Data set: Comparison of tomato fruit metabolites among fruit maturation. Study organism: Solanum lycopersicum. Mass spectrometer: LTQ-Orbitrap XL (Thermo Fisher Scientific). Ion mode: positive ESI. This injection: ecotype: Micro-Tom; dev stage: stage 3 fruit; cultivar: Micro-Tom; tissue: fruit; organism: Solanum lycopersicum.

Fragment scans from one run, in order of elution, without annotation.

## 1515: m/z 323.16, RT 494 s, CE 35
322.77|100%

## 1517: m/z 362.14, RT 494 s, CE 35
344.52|100%

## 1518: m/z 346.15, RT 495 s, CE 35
328.55|100%

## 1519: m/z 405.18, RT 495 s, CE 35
386.28|100%  224.56|73%  242.47|42%  387.57|33%  206.65|26%  226.46|22%  294.63|7%  359.70|7%
223.40|6%  369.36|5%  334.82|4%

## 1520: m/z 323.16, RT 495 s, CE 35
322.67|100%

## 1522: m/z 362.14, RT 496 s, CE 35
344.66|100%

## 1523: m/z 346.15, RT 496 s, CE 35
328.63|100%

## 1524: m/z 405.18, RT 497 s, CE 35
386.54|100%  224.72|61%  206.63|29%  242.64|29%  226.58|23%  224.10|18%  294.58|10%  385.69|9%
241.51|9%  208.52|7%  387.79|7%  384.82|6%  359.39|6%  396.38|5%  388.89|5%  255.74|4%
258.86|3%  308.87|2%

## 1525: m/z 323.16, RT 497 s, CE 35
322.71|100%

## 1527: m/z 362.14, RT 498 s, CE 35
344.63|100%  308.71|17%  343.73|11%  326.73|5%  266.75|3%  182.05|3%  341.85|2%  286.28|1%
316.67|1%

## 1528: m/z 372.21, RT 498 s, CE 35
371.80|100%

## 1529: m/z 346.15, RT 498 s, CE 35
328.61|100%  327.86|40%

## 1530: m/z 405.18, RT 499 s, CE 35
386.39|100%  224.81|73%  242.52|57%  206.74|56%  224.18|41%  226.44|23%  294.66|17%  208.74|17%
164.70|13%  341.19|11%  243.52|10%  359.60|9%  366.53|8%  122.53|8%  158.64|8%  324.38|8%
387.24|7%  325.57|7%

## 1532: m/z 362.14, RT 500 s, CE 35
344.64|100%

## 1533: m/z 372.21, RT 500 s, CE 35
371.76|100%

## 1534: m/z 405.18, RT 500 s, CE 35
386.29|100%  224.51|88%  206.76|48%  242.46|48%  387.24|32%  226.65|12%  208.70|12%  232.58|11%
236.70|9%  369.90|7%  273.86|6%  248.92|6%  311.92|6%  400.86|5%  366.84|4%  178.80|4%

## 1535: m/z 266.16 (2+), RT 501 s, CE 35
265.83|100%  266.77|1%

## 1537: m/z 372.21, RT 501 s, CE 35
371.77|100%

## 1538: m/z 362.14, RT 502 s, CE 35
344.75|100%  344.11|60%  272.73|5%  290.76|5%  180.81|2%  282.86|2%  310.76|1%

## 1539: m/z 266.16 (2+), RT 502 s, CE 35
265.87|100%  266.80|1%

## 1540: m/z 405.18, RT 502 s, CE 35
404.88|100%  224.56|16%  386.58|15%  226.56|5%  206.64|4%  242.62|4%  368.78|3%  294.57|2%
309.03|1%  396.72|1%  208.51|1%  359.40|1%  328.18|1%  394.19|1%  385.23|1%  184.82|1%
210.02|1%  369.78|1%

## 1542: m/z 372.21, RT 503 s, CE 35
371.75|100%

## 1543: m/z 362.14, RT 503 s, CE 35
344.57|100%

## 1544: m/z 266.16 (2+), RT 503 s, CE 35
265.86|100%  266.84|1%

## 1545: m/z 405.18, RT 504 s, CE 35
224.58|100%  385.87|51%  386.50|49%  226.51|49%  206.64|45%  242.48|43%  387.62|16%  208.45|13%
294.66|9%  359.62|7%  316.25|5%  285.19|4%  348.73|4%  379.71|4%  227.13|3%  345.73|3%
307.93|3%

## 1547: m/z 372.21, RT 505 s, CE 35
371.77|100%

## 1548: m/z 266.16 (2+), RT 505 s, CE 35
265.86|100%  266.84|1%

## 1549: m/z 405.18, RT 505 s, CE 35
405.57|100%  224.46|32%  386.34|13%  226.52|9%  206.65|8%  387.61|7%  385.31|4%  311.89|4%
382.04|3%  242.40|3%  388.63|2%  359.38|2%  136.90|2%  341.15|2%  324.72|2%  222.75|2%
241.52|2%  352.23|1%

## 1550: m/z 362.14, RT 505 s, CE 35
344.75|100%  343.93|44%

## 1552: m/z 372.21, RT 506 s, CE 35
371.82|100%

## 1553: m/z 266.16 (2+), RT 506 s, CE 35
265.82|100%  266.84|1%

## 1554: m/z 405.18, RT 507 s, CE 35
404.78|100%  224.51|10%  386.37|9%  226.51|6%  206.74|6%  387.52|3%  242.12|3%  359.21|3%
294.90|2%  388.51|2%  308.65|2%  242.81|2%  278.60|2%  265.60|2%  310.57|1%  168.79|1%
178.74|1%  273.63|1%

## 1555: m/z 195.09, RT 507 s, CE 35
194.60|100%

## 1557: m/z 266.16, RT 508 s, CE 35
265.86|100%

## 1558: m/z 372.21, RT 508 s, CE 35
371.83|100%  372.70|8%

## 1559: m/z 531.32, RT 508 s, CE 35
530.89|100%

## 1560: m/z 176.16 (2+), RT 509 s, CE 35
175.75|100%

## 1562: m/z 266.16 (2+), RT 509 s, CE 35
265.87|100%  266.79|1%

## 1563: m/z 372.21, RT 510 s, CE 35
371.77|100%

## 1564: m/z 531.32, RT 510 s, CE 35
530.90|100%

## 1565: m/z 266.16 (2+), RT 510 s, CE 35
265.91|100%  257.32|1%

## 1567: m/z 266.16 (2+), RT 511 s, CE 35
265.89|100%  266.84|1%

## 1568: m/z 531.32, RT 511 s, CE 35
530.93|100%

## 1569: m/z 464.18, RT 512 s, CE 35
324.55|100%  284.58|88%  446.21|21%  428.66|10%  283.96|7%  162.60|5%  288.49|5%  428.05|4%
341.57|3%  445.02|3%  266.76|2%  144.62|2%  418.64|1%

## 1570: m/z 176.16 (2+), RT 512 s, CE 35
175.73|100%

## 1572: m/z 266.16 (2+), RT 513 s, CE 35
265.82|100%  266.85|1%

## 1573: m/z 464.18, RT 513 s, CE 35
324.51|100%  284.48|96%  446.52|15%  445.70|13%  428.70|9%  162.56|5%  288.48|4%  341.73|3%
144.63|2%  428.07|2%  266.65|2%  270.61|1%  464.56|1%  306.16|1%  410.24|1%

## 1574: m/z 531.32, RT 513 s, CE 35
530.86|100%

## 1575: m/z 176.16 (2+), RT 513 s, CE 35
175.73|100%  176.40|4%

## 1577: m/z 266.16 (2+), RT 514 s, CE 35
265.87|100%  266.84|1%

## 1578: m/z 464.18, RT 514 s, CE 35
324.48|100%  284.55|96%  446.19|21%  428.53|6%  445.18|5%  162.50|4%  288.55|4%  464.49|2%
266.81|2%  341.81|2%  427.91|1%  144.41|1%  410.42|1%

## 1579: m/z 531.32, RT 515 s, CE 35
530.95|100%

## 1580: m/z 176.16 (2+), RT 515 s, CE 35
175.69|100%  176.31|13%

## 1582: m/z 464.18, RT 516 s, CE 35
324.50|100%  284.55|91%  446.17|19%  428.54|5%  162.57|5%  288.45|4%  445.14|3%  341.69|2%
270.61|2%  144.62|1%  266.65|1%  464.38|1%

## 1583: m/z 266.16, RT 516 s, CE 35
265.82|100%

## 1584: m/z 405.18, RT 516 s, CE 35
404.83|100%  294.48|11%  386.43|5%  226.53|5%  388.52|5%  273.37|3%  341.83|2%  276.81|2%
224.38|1%  359.66|1%  387.72|1%  332.68|1%  350.88|1%  126.53|1%  345.11|1%  368.69|1%
352.86|1%  370.73|1%

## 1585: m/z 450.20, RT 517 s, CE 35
270.53|100%  324.62|52%  432.22|41%  252.62|14%  269.79|10%  450.52|5%  431.35|4%  224.66|4%
251.92|2%  430.71|2%

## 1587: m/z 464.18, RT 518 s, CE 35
284.52|100%  324.58|93%  446.19|25%  323.96|12%  428.55|6%  162.52|6%  288.47|5%  445.16|3%
270.69|2%  144.63|2%  341.68|2%  410.23|1%  306.27|1%

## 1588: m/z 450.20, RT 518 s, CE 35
270.58|100%  324.53|54%  432.16|38%  269.92|16%  252.46|15%  431.16|4%  224.59|3%  234.54|3%
429.67|2%  386.36|2%  450.30|2%

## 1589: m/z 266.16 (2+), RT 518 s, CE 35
265.85|100%

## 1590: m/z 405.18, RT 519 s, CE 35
294.56|100%  226.63|36%  386.58|24%  387.79|18%  273.56|17%  399.21|14%  174.95|13%  276.81|12%
256.53|12%  258.30|12%  388.43|11%  224.39|7%  358.44|7%  359.46|6%  370.65|6%  240.20|4%
198.82|4%  351.95|4%

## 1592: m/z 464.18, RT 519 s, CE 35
324.53|100%  284.50|96%  446.24|23%  428.47|5%  162.61|5%  288.42|4%  444.98|3%  341.74|2%
270.52|2%  144.57|1%  266.78|1%  410.20|1%

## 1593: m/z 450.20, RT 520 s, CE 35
270.47|100%  324.55|49%  432.39|26%  252.70|13%  431.64|7%  252.00|3%  234.69|2%  216.72|2%
224.58|2%  430.87|2%  206.83|1%

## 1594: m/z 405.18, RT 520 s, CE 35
404.78|100%  294.66|19%  386.53|8%  273.52|7%  387.58|6%  388.47|5%  293.87|5%  226.57|4%
341.49|2%  256.36|2%  224.57|2%  276.77|2%  370.86|1%  149.64|1%  239.32|1%  258.27|1%
324.74|1%  234.77|1%

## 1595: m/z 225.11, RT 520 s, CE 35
224.58|100%

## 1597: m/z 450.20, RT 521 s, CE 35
270.50|100%  324.56|51%  432.32|31%  252.71|15%  431.43|5%  252.06|3%  234.68|3%  216.75|2%
429.82|1%

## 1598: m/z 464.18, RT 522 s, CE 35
284.52|100%  324.58|95%  446.20|21%  323.97|12%  162.59|5%  288.52|5%  428.72|4%  445.38|3%
341.73|2%  428.11|2%  144.72|2%  270.72|2%  410.16|1%  266.75|1%

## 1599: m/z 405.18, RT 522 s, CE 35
294.67|100%  226.52|28%  293.98|28%  386.40|23%  388.65|17%  387.77|16%  224.45|15%  273.63|12%
311.85|10%  258.50|10%  256.31|9%  399.17|7%  149.74|5%  344.52|4%  266.81|4%  240.49|4%
202.49|3%  396.18|3%

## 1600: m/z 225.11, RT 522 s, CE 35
224.61|100%

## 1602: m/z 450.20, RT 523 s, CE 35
270.41|100%  324.50|51%  432.48|28%  252.61|13%  431.62|12%  269.60|5%  251.97|5%  234.63|3%

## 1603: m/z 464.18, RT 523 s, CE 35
324.50|100%  284.52|96%  446.17|22%  428.60|5%  162.49|5%  288.52|4%  445.44|3%  341.69|2%
444.82|2%  144.62|1%  410.25|1%

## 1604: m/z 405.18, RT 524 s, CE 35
294.56|100%  386.41|22%  226.69|18%  273.79|15%  387.58|15%  388.52|15%  398.72|13%  311.73|10%
224.51|10%  258.58|9%  149.59|6%  238.39|5%  275.95|4%  358.69|4%  325.87|4%  370.30|4%
369.59|4%  256.49|4%

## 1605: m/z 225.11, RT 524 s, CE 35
224.61|100%

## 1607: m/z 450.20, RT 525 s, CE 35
270.56|100%  324.63|59%  432.20|50%  269.94|19%  252.70|18%  234.73|3%  251.95|3%  430.66|2%
216.75|1%  386.38|1%  450.51|1%
